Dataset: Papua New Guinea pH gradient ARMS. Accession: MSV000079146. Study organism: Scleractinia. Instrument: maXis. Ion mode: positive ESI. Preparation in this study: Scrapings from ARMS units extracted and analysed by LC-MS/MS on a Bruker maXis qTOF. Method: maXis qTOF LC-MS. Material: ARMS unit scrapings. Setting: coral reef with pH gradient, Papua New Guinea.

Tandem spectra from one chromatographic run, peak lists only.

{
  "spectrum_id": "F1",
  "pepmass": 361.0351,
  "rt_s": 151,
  "peak_list": {"101.949": 102,"120.055": 99,"133.911": 95,"148.075": 187,"158.961": 135,"160.917": 120,"168.856": 88,"204.081": 97,"209.055": 142,"213.077": 124,"226.991": 768,"227.997": 131,"228.988": 1000,"229.994": 104,"240.970": 120,"250.885": 120,"281.859": 104,"339.212": 142}
}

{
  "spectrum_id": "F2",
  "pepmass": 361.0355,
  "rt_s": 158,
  "peak_list": {"107.047": 33,"136.117": 36,"148.073": 98,"149.077": 74,"162.083": 36,"207.926": 46,"213.963": 33,"225.974": 35,"226.990": 431,"227.996": 110,"228.990": 1000,"269.004": 34,"271.000": 71,"272.937": 36,"285.914": 34,"294.999": 41,"300.034": 46,"338.921": 52}
}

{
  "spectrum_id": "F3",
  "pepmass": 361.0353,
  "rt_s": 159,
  "peak_list": {"97.027": 23,"119.047": 27,"148.073": 108,"149.074": 37,"205.911": 23,"212.967": 20,"213.963": 28,"222.253": 22,"226.991": 798,"227.993": 74,"228.990": 1000,"229.990": 185,"238.989": 25,"240.991": 28,"270.005": 21,"295.006": 50,"297.027": 23,"301.011": 26}
}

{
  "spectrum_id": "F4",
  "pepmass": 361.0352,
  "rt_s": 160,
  "peak_list": {"129.051": 22,"133.049": 21,"148.073": 156,"149.078": 22,"162.084": 24,"186.954": 23,"211.966": 21,"217.989": 21,"224.907": 20,"226.991": 741,"227.994": 136,"228.989": 1000,"229.991": 145,"249.931": 23,"269.007": 28,"271.928": 32,"302.887": 44,"306.994": 22}
}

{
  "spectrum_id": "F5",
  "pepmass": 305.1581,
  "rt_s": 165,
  "peak_list": {"123.963": 73,"146.964": 105,"151.121": 88,"158.926": 73,"170.066": 82,"176.109": 80,"194.932": 98,"203.863": 67,"215.931": 82,"226.906": 42,"243.088": 77,"252.942": 50,"258.934": 98,"260.281": 123,"280.935": 73,"298.965": 100,"303.012": 40,"305.155": 1000}
}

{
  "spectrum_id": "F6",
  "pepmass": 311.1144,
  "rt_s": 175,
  "peak_list": {"109.098": 96,"110.034": 118,"112.049": 86,"118.085": 85,"131.005": 75,"135.030": 113,"152.056": 1000,"153.058": 100,"156.893": 88,"176.889": 93,"176.931": 88,"200.921": 111,"222.888": 81,"225.905": 106,"232.935": 98,"235.930": 96,"280.952": 125,"300.005": 76}
}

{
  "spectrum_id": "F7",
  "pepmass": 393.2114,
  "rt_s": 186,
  "peak_list": {"107.054": 88,"129.103": 80,"137.038": 90,"147.979": 59,"165.097": 65,"184.151": 76,"195.029": 65,"205.009": 72,"222.104": 106,"247.135": 62,"283.148": 62,"303.116": 59,"314.249": 65,"330.924": 80,"331.216": 73,"335.864": 76,"386.725": 93,"393.207": 1000}
}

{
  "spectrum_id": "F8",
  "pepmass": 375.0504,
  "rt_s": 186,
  "peak_list": {"98.974": 216,"162.089": 209,"182.968": 173,"184.946": 167,"188.930": 160,"205.006": 144,"214.868": 258,"241.005": 1000,"243.002": 405,"244.014": 274,"244.038": 212,"245.967": 186,"258.882": 190,"300.919": 193,"301.203": 150,"311.109": 242,"320.906": 177,"352.848": 157}
}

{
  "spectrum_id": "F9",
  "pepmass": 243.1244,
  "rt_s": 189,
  "peak_list": {"97.992": 136,"99.041": 160,"101.950": 181,"112.048": 169,"114.066": 1000,"114.957": 166,"120.974": 163,"130.064": 501,"131.000": 175,"132.082": 187,"138.100": 151,"138.988": 166,"140.919": 163,"147.032": 223,"197.008": 128,"211.130": 196}
}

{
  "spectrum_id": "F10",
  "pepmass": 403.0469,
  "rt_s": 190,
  "peak_list": {"98.987": 35,"101.946": 49,"115.039": 42,"125.058": 39,"146.061": 54,"148.074": 39,"149.080": 38,"195.922": 37,"205.035": 36,"226.991": 821,"227.988": 71,"228.990": 1000,"229.990": 105,"240.958": 36,"247.912": 40,"250.942": 41,"296.853": 43,"314.905": 40}
}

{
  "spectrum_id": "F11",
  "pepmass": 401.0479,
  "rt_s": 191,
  "peak_list": {"115.041": 50,"134.056": 46,"146.056": 116,"148.074": 96,"181.053": 48,"210.079": 47,"211.246": 54,"222.906": 48,"226.991": 869,"227.993": 130,"228.990": 1000,"230.091": 52,"292.899": 57,"293.897": 57,"300.940": 61,"306.922": 47,"317.010": 58,"401.046": 43}
}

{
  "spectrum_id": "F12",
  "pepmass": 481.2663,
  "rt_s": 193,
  "peak_list": {"228.913": 134,"240.118": 90,"250.942": 43,"251.128": 65,"261.959": 70,"262.888": 129,"267.132": 95,"270.834": 79,"285.107": 79,"295.103": 90,"311.205": 95,"323.113": 74,"325.213": 74,"338.910": 95,"342.764": 40,"413.085": 40,"434.893": 99,"481.263": 1000}
}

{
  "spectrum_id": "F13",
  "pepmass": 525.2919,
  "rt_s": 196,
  "peak_list": {"107.970": 105,"214.917": 92,"302.921": 105,"306.169": 77,"310.906": 107,"328.115": 87,"341.185": 87,"343.925": 101,"346.210": 68,"350.139": 90,"381.820": 92,"382.124": 138,"395.474": 123,"406.922": 123,"408.075": 76,"471.840": 96,"482.150": 99,"525.289": 1000}
}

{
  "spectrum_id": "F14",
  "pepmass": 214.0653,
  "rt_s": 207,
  "peak_list": {"132.067": 175,"143.050": 183,"145.047": 172,"146.084": 296,"158.923": 175,"159.986": 213,"160.086": 427,"167.091": 294,"174.099": 388,"177.061": 175,"193.036": 186,"194.046": 194,"199.041": 532,"200.039": 1000,"206.049": 341,"207.048": 377,"211.974": 274,"214.064": 211}
}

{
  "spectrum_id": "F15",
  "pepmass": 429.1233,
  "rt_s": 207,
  "peak_list": {"97.029": 168,"107.965": 126,"123.045": 151,"132.063": 139,"158.963": 134,"159.114": 131,"180.074": 141,"188.117": 238,"189.121": 129,"215.919": 129,"224.981": 183,"257.095": 129,"311.963": 144,"323.928": 141,"384.075": 124,"399.059": 126,"427.121": 995,"429.118": 1000}
}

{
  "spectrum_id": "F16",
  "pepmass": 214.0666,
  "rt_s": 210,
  "peak_list": {"106.063": 210,"125.982": 223,"132.071": 210,"152.075": 249,"153.079": 214,"166.088": 236,"167.095": 340,"174.099": 809,"175.109": 1000,"185.017": 265,"186.033": 382,"192.038": 275,"200.051": 259,"203.127": 275,"206.049": 566,"207.052": 240,"207.098": 230,"214.066": 589}
}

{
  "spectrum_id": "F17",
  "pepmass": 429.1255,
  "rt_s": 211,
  "peak_list": {"146.080": 203,"170.007": 175,"188.124": 302,"189.110": 138,"214.953": 146,"236.863": 144,"238.886": 146,"244.925": 189,"271.951": 161,"301.870": 146,"312.871": 175,"334.906": 152,"382.062": 144,"383.063": 172,"413.096": 163,"427.128": 758,"427.255": 169,"429.120": 1000}
}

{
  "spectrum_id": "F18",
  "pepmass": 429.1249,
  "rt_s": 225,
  "peak_list": {"154.158": 66,"174.108": 64,"187.108": 151,"188.116": 891,"189.123": 192,"251.131": 66,"279.902": 72,"308.116": 54,"319.179": 111,"333.179": 80,"334.188": 60,"348.204": 129,"366.928": 53,"412.107": 81,"412.300": 54,"414.105": 88,"427.124": 630,"429.120": 1000}
}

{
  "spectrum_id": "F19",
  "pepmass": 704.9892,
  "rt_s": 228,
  "peak_list": {"226.951": 153,"382.961": 675,"383.000": 133,"383.955": 201,"384.953": 1000,"386.959": 341,"400.969": 338,"401.962": 136,"402.964": 516,"403.982": 149,"433.093": 175,"470.040": 140,"473.048": 166,"492.851": 153,"513.876": 159,"532.889": 143,"543.248": 143,"704.983": 195}
}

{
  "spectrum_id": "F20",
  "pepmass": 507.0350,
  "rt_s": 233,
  "peak_list": {"101.005": 129,"171.085": 129,"188.112": 134,"208.938": 141,"212.958": 137,"220.937": 127,"252.011": 124,"279.083": 141,"369.899": 117,"413.086": 154,"426.105": 183,"426.158": 166,"429.105": 115,"482.085": 110,"488.200": 127,"504.217": 117,"505.032": 329,"507.035": 1000}
}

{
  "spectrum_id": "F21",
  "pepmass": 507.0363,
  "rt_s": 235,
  "peak_list": {"197.967": 52,"200.954": 47,"205.086": 49,"207.046": 44,"240.059": 46,"254.005": 53,"258.895": 55,"266.035": 61,"267.014": 46,"320.930": 43,"331.067": 45,"419.222": 47,"459.979": 56,"490.322": 43,"490.999": 45,"493.084": 48,"505.037": 413,"507.031": 1000}
}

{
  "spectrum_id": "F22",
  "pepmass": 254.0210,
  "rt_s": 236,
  "peak_list": {"161.099": 133,"178.031": 140,"191.029": 119,"192.030": 127,"206.049": 503,"207.048": 325,"209.971": 114,"211.981": 116,"223.983": 272,"225.992": 239,"231.988": 205,"239.007": 222,"239.995": 187,"241.004": 136,"245.004": 331,"246.005": 369,"247.002": 117,"254.017": 1000}
}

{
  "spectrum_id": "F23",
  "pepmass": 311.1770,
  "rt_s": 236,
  "peak_list": {"116.059": 58,"117.072": 61,"121.061": 103,"129.064": 58,"136.085": 52,"139.959": 51,"139.997": 51,"143.073": 157,"144.080": 1000,"145.083": 83,"151.009": 58,"160.077": 56,"171.089": 85,"200.848": 59,"231.900": 51,"243.088": 56,"261.109": 95,"284.972": 52}
}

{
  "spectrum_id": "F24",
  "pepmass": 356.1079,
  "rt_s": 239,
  "peak_list": {"109.027": 143,"135.024": 121,"171.091": 130,"176.038": 130,"177.037": 114,"208.915": 114,"221.071": 108,"221.989": 121,"239.987": 108,"251.084": 106,"268.043": 156,"285.067": 1000,"286.073": 304,"297.071": 272,"311.071": 136,"321.070": 147,"339.075": 158,"341.079": 112}
}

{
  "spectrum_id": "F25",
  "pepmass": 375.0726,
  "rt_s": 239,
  "peak_list": {"104.058": 162,"107.048": 124,"108.059": 124,"123.041": 162,"143.075": 202,"164.918": 121,"174.894": 130,"205.903": 112,"221.990": 1000,"222.992": 191,"223.988": 553,"227.944": 144,"248.107": 148,"249.007": 110,"250.120": 126,"257.038": 115,"289.906": 128,"328.041": 124}
}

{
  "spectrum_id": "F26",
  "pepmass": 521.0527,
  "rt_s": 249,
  "peak_list": {"212.033": 76,"250.933": 87,"266.031": 70,"267.024": 67,"270.912": 69,"286.052": 79,"293.164": 90,"322.895": 66,"332.401": 70,"343.232": 76,"372.360": 99,"404.918": 70,"436.317": 66,"441.269": 67,"473.177": 85,"475.996": 83,"519.049": 850,"521.048": 1000}
}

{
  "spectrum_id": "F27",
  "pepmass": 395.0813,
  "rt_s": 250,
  "peak_list": {"99.039": 48,"119.072": 50,"131.071": 97,"134.069": 68,"135.082": 160,"145.059": 94,"147.067": 218,"160.074": 77,"162.090": 1000,"162.118": 49,"163.094": 188,"166.044": 55,"199.953": 54,"208.969": 48,"225.985": 75,"243.110": 49,"299.141": 50,"393.206": 82}
}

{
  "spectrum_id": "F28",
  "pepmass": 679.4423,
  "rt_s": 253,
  "peak_list": {"107.966": 82,"299.169": 73,"358.859": 98,"384.221": 68,"388.089": 73,"399.876": 73,"409.219": 101,"426.796": 69,"449.258": 71,"473.156": 68,"474.946": 87,"502.115": 62,"524.014": 69,"531.842": 93,"548.932": 66,"585.048": 101,"677.420": 73,"679.442": 1000}
}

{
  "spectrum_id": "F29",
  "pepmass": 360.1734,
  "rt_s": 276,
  "peak_list": {"142.065": 144,"160.985": 158,"173.995": 153,"181.107": 183,"207.061": 131,"227.947": 142,"228.229": 131,"231.089": 136,"243.088": 133,"249.094": 242,"260.133": 139,"261.102": 1000,"262.099": 253,"275.115": 139,"278.129": 267,"279.129": 242,"294.103": 178,"304.107": 164}
}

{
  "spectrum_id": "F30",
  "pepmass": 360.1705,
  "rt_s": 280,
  "peak_list": {"101.950": 102,"102.088": 82,"106.002": 78,"136.922": 91,"139.056": 87,"143.079": 79,"156.014": 78,"233.865": 78,"247.076": 79,"259.086": 1000,"260.087": 280,"261.091": 81,"273.101": 88,"273.148": 81,"276.109": 76,"284.113": 109,"290.107": 112,"298.903": 76}
}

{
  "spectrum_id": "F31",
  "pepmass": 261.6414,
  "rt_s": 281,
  "peak_list": {"107.087": 1000,"117.075": 717,"135.001": 608,"151.068": 771,"154.064": 771,"159.039": 858,"183.111": 739,"199.064": 685,"201.088": 706,"206.998": 674,"211.118": 793,"219.101": 608,"225.738": 728,"231.143": 761,"235.122": 946,"239.056": 641,"244.124": 674,"253.233": 652}
}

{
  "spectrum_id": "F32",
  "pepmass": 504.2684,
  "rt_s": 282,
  "peak_list": {"219.022": 68,"253.078": 57,"257.051": 65,"281.199": 62,"293.100": 78,"361.053": 62,"364.320": 83,"364.826": 66,"387.359": 66,"390.322": 97,"407.043": 75,"421.226": 61,"431.182": 60,"460.279": 60,"486.252": 97,"490.746": 64,"502.469": 112,"504.264": 1000}
}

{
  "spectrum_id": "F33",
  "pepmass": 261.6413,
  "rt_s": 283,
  "peak_list": {"113.982": 667,"134.941": 773,"161.056": 667,"173.049": 758,"181.939": 833,"188.982": 803,"197.126": 758,"204.885": 758,"206.929": 969,"214.918": 727,"224.124": 955,"226.109": 1000,"238.948": 879,"239.912": 621,"240.008": 621,"244.129": 940,"254.950": 864,"259.077": 849}
}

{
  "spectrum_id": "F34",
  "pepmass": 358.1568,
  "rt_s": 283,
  "peak_list": {"109.100": 53,"121.100": 41,"165.020": 42,"221.921": 42,"228.119": 44,"234.078": 70,"235.085": 48,"246.811": 41,"247.086": 227,"258.081": 72,"259.085": 1000,"260.089": 285,"272.106": 44,"276.112": 319,"277.114": 97,"278.114": 58,"280.909": 53,"291.036": 42}
}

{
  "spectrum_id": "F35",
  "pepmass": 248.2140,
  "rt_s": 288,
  "peak_list": {"105.070": 333,"106.076": 367,"118.075": 433,"123.077": 453,"124.114": 773,"135.060": 433,"137.130": 340,"143.068": 400,"162.936": 360,"164.138": 347,"176.975": 440,"190.129": 1000,"191.122": 380,"191.141": 760,"192.136": 373,"193.875": 360,"205.116": 367,"217.059": 353}
}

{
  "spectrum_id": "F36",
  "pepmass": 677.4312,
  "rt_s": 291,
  "peak_list": {"107.965": 39,"173.085": 49,"243.008": 36,"309.200": 44,"362.886": 39,"375.208": 39,"408.997": 47,"438.203": 45,"456.219": 44,"474.933": 47,"493.457": 45,"502.164": 36,"536.977": 40,"543.128": 39,"662.399": 38,"675.251": 41,"675.417": 37,"677.425": 1000}
}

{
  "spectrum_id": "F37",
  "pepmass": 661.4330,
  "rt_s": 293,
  "peak_list": {"150.059": 126,"170.074": 157,"199.058": 129,"207.141": 135,"223.105": 129,"288.910": 157,"314.927": 140,"347.226": 118,"349.113": 179,"366.093": 143,"367.045": 154,"389.175": 115,"411.174": 165,"415.142": 132,"461.831": 148,"471.141": 148,"527.139": 140,"661.432": 1000}
}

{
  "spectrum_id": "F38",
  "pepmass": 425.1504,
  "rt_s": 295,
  "peak_list": {"143.072": 71,"158.079": 79,"170.058": 78,"188.916": 74,"188.949": 74,"191.039": 77,"194.077": 59,"204.990": 103,"224.067": 1000,"225.066": 195,"226.071": 77,"242.075": 356,"265.093": 72,"286.035": 78,"288.924": 59,"300.871": 71,"340.128": 77,"354.147": 72}
}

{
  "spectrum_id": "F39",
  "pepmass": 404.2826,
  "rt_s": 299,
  "peak_list": {"105.088": 145,"137.017": 167,"203.902": 157,"223.095": 228,"231.083": 140,"245.074": 150,"253.864": 152,"263.091": 140,"276.900": 145,"283.134": 180,"288.089": 140,"353.146": 182,"362.269": 167,"364.244": 155,"371.150": 160,"371.182": 155,"385.163": 205,"404.280": 1000}
}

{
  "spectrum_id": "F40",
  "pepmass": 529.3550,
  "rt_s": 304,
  "peak_list": {"213.054": 136,"249.057": 183,"261.100": 128,"279.187": 148,"280.002": 123,"290.116": 126,"305.171": 136,"317.163": 143,"361.234": 231,"391.239": 123,"392.654": 143,"445.295": 148,"447.071": 136,"503.614": 123,"511.335": 128,"517.084": 128,"527.297": 163,"529.351": 1000}
}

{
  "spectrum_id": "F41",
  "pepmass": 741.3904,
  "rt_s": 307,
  "peak_list": {"135.010": 167,"155.106": 161,"243.976": 245,"249.152": 202,"306.023": 153,"399.108": 156,"423.351": 158,"454.987": 150,"481.363": 1000,"482.363": 539,"499.376": 882,"500.374": 360,"501.388": 182,"534.861": 153,"546.007": 164,"647.491": 161,"661.416": 452,"662.434": 216}
}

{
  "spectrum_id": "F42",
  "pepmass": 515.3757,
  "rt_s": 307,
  "peak_list": {"159.112": 97,"165.168": 86,"189.127": 86,"193.114": 80,"197.036": 105,"292.201": 95,"295.001": 87,"331.118": 98,"335.216": 94,"360.909": 76,"367.159": 89,"377.915": 108,"394.869": 76,"455.955": 80,"477.978": 92,"497.372": 80,"513.352": 468,"515.371": 1000}
}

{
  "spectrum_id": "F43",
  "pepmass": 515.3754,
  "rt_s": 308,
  "peak_list": {"144.995": 99,"175.949": 91,"182.046": 103,"260.920": 125,"269.176": 103,"293.171": 101,"294.940": 113,"301.926": 91,"302.891": 109,"314.161": 95,"353.051": 113,"368.152": 91,"390.233": 107,"407.916": 107,"478.209": 111,"513.271": 97,"513.350": 638,"515.372": 1000}
}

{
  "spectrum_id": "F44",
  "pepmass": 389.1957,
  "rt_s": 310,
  "peak_list": {"123.116": 149,"125.983": 177,"181.050": 212,"223.093": 171,"235.053": 146,"236.098": 199,"261.170": 155,"264.930": 168,"294.921": 244,"301.110": 152,"307.144": 168,"338.140": 174,"356.953": 168,"357.165": 389,"366.034": 149,"371.178": 1000,"373.220": 155,"389.195": 883}
}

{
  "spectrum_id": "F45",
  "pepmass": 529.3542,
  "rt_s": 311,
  "peak_list": {"120.089": 162,"213.150": 149,"223.137": 168,"243.134": 179,"247.097": 149,"250.913": 174,"256.002": 151,"263.090": 149,"284.186": 157,"329.197": 146,"342.270": 160,"343.209": 157,"345.189": 154,"345.242": 201,"361.235": 165,"458.282": 149,"527.322": 185,"529.351": 1000}
}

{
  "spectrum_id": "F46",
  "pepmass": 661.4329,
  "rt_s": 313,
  "peak_list": {"98.061": 138,"220.937": 141,"226.950": 148,"326.003": 200,"363.185": 182,"365.156": 132,"369.118": 148,"373.863": 129,"402.099": 191,"418.877": 138,"438.248": 148,"497.363": 135,"498.887": 132,"499.803": 172,"547.128": 145,"575.402": 163,"617.878": 132,"661.433": 1000}
}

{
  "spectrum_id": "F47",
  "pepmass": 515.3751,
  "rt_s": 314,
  "peak_list": {"109.102": 180,"209.128": 159,"210.884": 159,"219.172": 159,"231.176": 162,"257.118": 168,"300.909": 162,"304.181": 153,"329.247": 267,"345.233": 186,"347.249": 363,"353.204": 156,"367.072": 186,"389.026": 177,"455.301": 153,"485.377": 156,"513.351": 207,"515.370": 1000}
}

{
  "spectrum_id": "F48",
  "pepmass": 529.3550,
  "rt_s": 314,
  "peak_list": {"180.109": 170,"232.088": 130,"288.914": 123,"301.061": 135,"303.199": 155,"329.207": 145,"346.239": 211,"350.874": 153,"361.234": 148,"386.964": 155,"443.295": 173,"445.305": 238,"446.299": 175,"462.853": 183,"486.873": 145,"526.289": 125,"527.276": 155,"529.350": 1000}
}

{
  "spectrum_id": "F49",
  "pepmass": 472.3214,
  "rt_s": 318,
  "peak_list": {"148.112": 1000,"149.113": 190,"187.091": 105,"198.127": 86,"234.024": 109,"258.118": 111,"274.923": 88,"281.089": 85,"309.210": 114,"336.883": 104,"337.197": 147,"345.230": 85,"356.161": 81,"373.165": 100,"401.154": 83,"447.155": 131,"453.070": 83,"472.319": 98}
}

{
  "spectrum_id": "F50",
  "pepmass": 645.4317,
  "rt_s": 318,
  "peak_list": {"182.075": 181,"206.091": 157,"220.929": 136,"285.057": 157,"304.889": 154,"305.143": 139,"305.908": 169,"339.152": 145,"345.907": 148,"368.908": 154,"379.200": 163,"390.889": 184,"399.247": 208,"477.151": 154,"526.120": 166,"530.805": 196,"590.238": 139,"645.432": 1000}
}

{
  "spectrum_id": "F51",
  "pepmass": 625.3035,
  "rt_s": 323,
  "peak_list": {"136.004": 69,"161.094": 81,"203.107": 72,"220.078": 76,"355.126": 98,"365.221": 96,"375.210": 91,"378.221": 71,"418.885": 71,"424.111": 84,"456.135": 75,"470.153": 68,"505.249": 163,"513.196": 74,"516.890": 68,"563.090": 69,"565.283": 109,"625.299": 1000}
}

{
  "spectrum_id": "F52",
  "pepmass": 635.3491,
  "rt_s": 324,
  "peak_list": {"151.070": 716,"158.962": 839,"183.103": 926,"215.119": 543,"226.942": 592,"228.949": 1000,"330.160": 605,"366.110": 568,"414.875": 568,"418.894": 555,"425.309": 703,"447.871": 753,"477.178": 543,"481.160": 629,"484.129": 531,"567.268": 642,"576.788": 568,"632.383": 728}
}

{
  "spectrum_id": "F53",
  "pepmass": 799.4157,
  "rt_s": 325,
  "peak_list": {"107.081": 622,"122.105": 567,"194.133": 905,"239.161": 595,"263.157": 567,"275.059": 689,"300.206": 730,"310.240": 540,"373.187": 811,"443.162": 689,"446.874": 662,"463.869": 608,"475.905": 567,"524.844": 540,"527.162": 1000,"527.206": 675,"614.717": 662,"735.106": 622}
}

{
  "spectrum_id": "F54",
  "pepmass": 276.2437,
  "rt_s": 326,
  "peak_list": {"105.068": 66,"121.089": 65,"122.096": 63,"130.071": 68,"133.068": 67,"133.099": 58,"144.043": 69,"147.117": 65,"164.137": 74,"165.033": 65,"170.966": 58,"176.115": 65,"190.132": 169,"191.134": 164,"202.038": 60,"234.217": 119,"259.215": 60,"276.243": 1000}
}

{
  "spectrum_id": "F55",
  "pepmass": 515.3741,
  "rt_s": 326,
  "peak_list": {"179.174": 193,"189.037": 179,"209.120": 143,"219.131": 151,"235.091": 157,"307.191": 157,"329.246": 493,"330.265": 157,"339.171": 157,"343.193": 157,"345.238": 258,"347.254": 160,"362.030": 174,"409.123": 179,"423.879": 177,"448.243": 151,"513.357": 852,"515.371": 1000}
}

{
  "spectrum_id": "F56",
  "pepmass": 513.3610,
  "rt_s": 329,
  "peak_list": {"132.985": 85,"158.964": 94,"219.101": 99,"225.036": 85,"246.935": 107,"276.248": 118,"327.229": 90,"329.243": 114,"329.895": 88,"330.865": 107,"334.877": 118,"345.236": 258,"347.255": 94,"389.159": 105,"457.391": 90,"493.151": 136,"495.585": 92,"513.355": 1000}
}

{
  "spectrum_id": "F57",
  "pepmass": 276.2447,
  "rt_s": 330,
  "peak_list": {"95.069": 45,"105.070": 119,"133.100": 122,"134.093": 78,"146.109": 43,"150.126": 54,"161.130": 79,"164.137": 50,"191.142": 75,"192.173": 46,"217.193": 69,"218.192": 59,"225.167": 50,"234.220": 1000,"235.221": 241,"242.185": 49,"259.213": 98,"276.243": 197}
}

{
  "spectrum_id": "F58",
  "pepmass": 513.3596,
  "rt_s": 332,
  "peak_list": {"149.090": 90,"158.964": 102,"207.095": 76,"249.142": 189,"262.217": 65,"296.119": 76,"327.232": 65,"329.240": 96,"330.246": 67,"343.225": 84,"345.236": 221,"346.243": 108,"347.257": 65,"355.905": 81,"366.675": 66,"373.242": 68,"511.325": 74,"513.354": 1000}
}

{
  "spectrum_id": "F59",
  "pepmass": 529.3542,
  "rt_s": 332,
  "peak_list": {"109.106": 74,"161.063": 80,"185.136": 81,"189.091": 99,"206.937": 103,"233.150": 77,"275.042": 73,"286.220": 78,"345.231": 118,"345.259": 81,"346.903": 73,"360.890": 86,"389.249": 77,"445.292": 105,"446.297": 80,"526.289": 86,"527.340": 123,"529.351": 1000}
}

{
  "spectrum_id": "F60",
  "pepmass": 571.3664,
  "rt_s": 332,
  "peak_list": {"158.966": 40,"197.038": 51,"221.153": 39,"266.183": 51,"292.939": 38,"320.863": 47,"351.224": 48,"352.931": 43,"374.225": 41,"375.115": 47,"395.205": 47,"405.430": 51,"427.289": 41,"437.203": 39,"511.339": 81,"513.343": 44,"568.296": 40,"571.360": 1000}
}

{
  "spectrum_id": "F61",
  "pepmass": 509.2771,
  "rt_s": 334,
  "peak_list": {"137.060": 98,"247.139": 77,"258.908": 89,"275.131": 99,"289.916": 70,"303.182": 95,"312.786": 74,"327.179": 85,"329.967": 77,"343.066": 82,"347.217": 88,"348.228": 68,"372.237": 68,"404.886": 82,"418.221": 85,"420.075": 71,"423.844": 73,"509.273": 1000}
}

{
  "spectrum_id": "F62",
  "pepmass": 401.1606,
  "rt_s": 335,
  "peak_list": {"103.056": 317,"105.070": 1000,"121.104": 180,"145.019": 150,"173.025": 177,"187.148": 183,"193.097": 141,"202.920": 212,"214.066": 163,"232.926": 157,"255.126": 160,"290.081": 722,"291.083": 206,"291.144": 177,"310.156": 173,"341.126": 333,"342.138": 147,"366.069": 147}
}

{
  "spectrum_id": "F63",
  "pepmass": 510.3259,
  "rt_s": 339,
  "peak_list": {"125.062": 89,"187.142": 85,"191.105": 89,"199.150": 71,"285.177": 73,"292.166": 70,"316.996": 73,"345.239": 1000,"346.245": 103,"373.233": 232,"373.378": 70,"374.235": 92,"391.285": 100,"429.295": 449,"450.308": 183,"453.243": 74,"475.179": 86,"510.319": 569}
}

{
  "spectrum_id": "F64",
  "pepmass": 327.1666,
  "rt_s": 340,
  "peak_list": {"98.975": 425,"109.028": 401,"115.038": 347,"121.099": 364,"127.039": 854,"145.047": 677,"149.130": 364,"153.020": 514,"158.994": 1000,"163.058": 510,"182.026": 374,"182.990": 306,"191.038": 813,"201.003": 503,"201.051": 306,"219.015": 452,"261.024": 772,"279.037": 626}
}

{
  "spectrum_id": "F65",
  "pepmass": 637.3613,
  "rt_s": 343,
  "peak_list": {"195.037": 103,"255.092": 119,"267.128": 103,"300.915": 100,"310.169": 98,"311.147": 121,"350.891": 132,"365.104": 889,"366.094": 100,"367.134": 115,"368.009": 107,"387.139": 132,"437.177": 203,"438.189": 159,"440.873": 98,"512.333": 107,"534.133": 115,"637.357": 1000}
}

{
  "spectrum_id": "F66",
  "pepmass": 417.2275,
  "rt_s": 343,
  "peak_list": {"116.069": 151,"119.085": 348,"121.031": 131,"133.099": 129,"149.019": 119,"169.045": 121,"184.121": 146,"194.943": 141,"215.072": 129,"242.117": 119,"259.100": 119,"283.093": 157,"303.112": 144,"309.038": 154,"325.101": 154,"372.425": 159,"387.170": 146,"417.222": 1000}
}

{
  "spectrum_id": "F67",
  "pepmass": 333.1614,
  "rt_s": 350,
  "peak_list": {"98.976": 1000,"109.066": 382,"127.116": 176,"135.084": 192,"137.058": 689,"138.060": 264,"147.118": 302,"159.117": 184,"163.073": 278,"188.088": 190,"189.092": 187,"195.023": 267,"216.119": 179,"241.119": 327,"265.158": 173,"272.132": 209,"273.118": 184,"280.131": 322}
}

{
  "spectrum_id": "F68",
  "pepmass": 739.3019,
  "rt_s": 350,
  "peak_list": {"121.097": 160,"221.012": 142,"233.166": 155,"335.140": 131,"359.214": 111,"379.185": 116,"389.187": 129,"436.159": 119,"468.273": 126,"500.818": 129,"531.296": 131,"551.182": 113,"567.291": 417,"605.832": 139,"614.322": 116,"644.290": 134,"673.349": 124,"739.296": 1000}
}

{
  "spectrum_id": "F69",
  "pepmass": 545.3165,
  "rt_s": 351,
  "peak_list": {"127.002": 193,"137.059": 584,"147.117": 327,"175.073": 300,"179.070": 292,"186.137": 180,"193.161": 185,"203.106": 1000,"205.119": 180,"221.155": 228,"253.197": 264,"257.160": 236,"258.189": 190,"271.206": 254,"283.239": 175,"365.244": 221,"379.255": 239,"389.245": 264}
}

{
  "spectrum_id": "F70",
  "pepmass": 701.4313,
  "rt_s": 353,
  "peak_list": {"131.082": 167,"177.088": 172,"229.156": 153,"231.143": 199,"266.118": 128,"357.209": 134,"368.205": 134,"379.328": 134,"400.724": 131,"435.781": 175,"507.279": 169,"532.958": 142,"567.196": 134,"567.286": 164,"581.865": 142,"594.336": 148,"631.102": 148,"701.426": 1000}
}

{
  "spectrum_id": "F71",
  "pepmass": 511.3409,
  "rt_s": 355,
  "peak_list": {"183.059": 129,"202.994": 131,"211.147": 123,"212.111": 127,"221.009": 137,"224.106": 133,"233.101": 135,"272.174": 146,"327.227": 127,"343.220": 264,"346.243": 193,"347.259": 123,"371.256": 135,"379.181": 135,"420.111": 123,"428.268": 152,"429.294": 200,"511.336": 1000}
}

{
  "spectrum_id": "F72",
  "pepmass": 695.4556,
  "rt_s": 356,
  "peak_list": {"241.078": 169,"252.119": 213,"357.217": 149,"359.218": 1000,"360.227": 134,"392.889": 131,"395.280": 143,"411.080": 131,"413.201": 140,"421.986": 192,"424.217": 134,"447.255": 149,"537.238": 169,"556.125": 169,"575.210": 155,"609.303": 163,"635.162": 146,"638.336": 134}
}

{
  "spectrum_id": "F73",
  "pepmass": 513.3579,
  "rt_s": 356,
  "peak_list": {"123.085": 50,"173.074": 51,"174.134": 51,"208.791": 61,"210.095": 58,"326.916": 50,"335.270": 55,"343.215": 58,"345.239": 334,"346.248": 121,"347.256": 74,"358.874": 52,"380.158": 82,"393.110": 58,"431.305": 58,"446.300": 51,"511.333": 169,"513.352": 1000}
}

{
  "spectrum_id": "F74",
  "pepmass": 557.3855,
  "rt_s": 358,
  "peak_list": {"158.961": 168,"233.115": 185,"237.130": 172,"296.938": 185,"348.254": 291,"371.250": 396,"372.274": 162,"374.167": 168,"385.250": 195,"409.238": 178,"487.294": 175,"495.359": 188,"497.361": 472,"498.361": 191,"499.393": 168,"540.375": 205,"555.367": 291,"557.385": 1000}
}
